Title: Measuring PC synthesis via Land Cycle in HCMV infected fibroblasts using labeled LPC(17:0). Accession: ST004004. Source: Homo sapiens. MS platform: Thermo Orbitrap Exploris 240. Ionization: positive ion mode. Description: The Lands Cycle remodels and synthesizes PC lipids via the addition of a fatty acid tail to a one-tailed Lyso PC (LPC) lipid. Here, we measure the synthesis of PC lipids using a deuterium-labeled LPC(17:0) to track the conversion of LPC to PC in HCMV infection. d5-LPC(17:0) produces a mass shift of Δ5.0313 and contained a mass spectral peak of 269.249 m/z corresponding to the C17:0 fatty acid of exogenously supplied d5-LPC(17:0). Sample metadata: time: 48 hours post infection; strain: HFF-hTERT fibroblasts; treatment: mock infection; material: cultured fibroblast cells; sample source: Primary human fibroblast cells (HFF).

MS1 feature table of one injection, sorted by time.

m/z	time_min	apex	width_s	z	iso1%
235.169	0.44	1.2e5	14	-	-
256.821	1.43	1.2e5	23	-	-
720.489	1.43	1.0e5	21	-	-
399.757	1.43	7.2e4	18	-	-
749.505	1.43	6.8e4	17	-	-
784.438	1.44	6.0e5	21	-	-
772.531	1.44	3.0e5	14	-	-
1306.067	1.44	2.9e5	12	-	-
770.534	1.44	2.8e5	13	-	-
898.358	1.44	2.4e5	16	-	-
664.528	1.44	2.3e5	16	-	-
767.576	1.44	2.2e5	14	-	-
432.693	1.44	2.2e5	21	-	-
490.652	1.44	2.0e5	21	-	-
773.492	1.44	1.8e5	16	-	-
762.620	1.44	1.6e5	10	-	-
1296.156	1.44	1.5e5	12	-	-
764.617	1.44	1.4e5	18	-	-
1293.198	1.44	1.4e5	13	-	-
725.482	1.44	1.4e5	7	-	-
962.308	1.44	1.3e5	21	-	-
633.588	1.44	1.2e5	26	-	-
811.421	1.44	1.1e5	7	-	-
370.741	1.44	1.1e5	8	-	-
759.662	1.44	1.0e5	7	-	-
459.713	1.44	1.0e5	7	-	-
755.667	1.44	1.0e5	6	-	-
254.824	1.44	9.3e4	29	-	-
757.664	1.44	9.3e4	13	-	-
1281.290	1.44	8.6e4	9	-	-
693.543	1.44	8.3e4	18	-	-
1285.284	1.44	7.9e4	10	-	-
750.712	1.44	7.6e4	10	-	-
494.646	1.44	7.2e4	16	-	-
801.546	1.44	7.1e4	16	-	-
758.626	1.44	6.8e4	16	-	-
754.706	1.44	6.8e4	10	-	-
794.594	1.44	6.7e4	15	-	-
955.356	1.44	5.5e4	8	-	-
1277.371	1.44	5.4e4	5	-	-
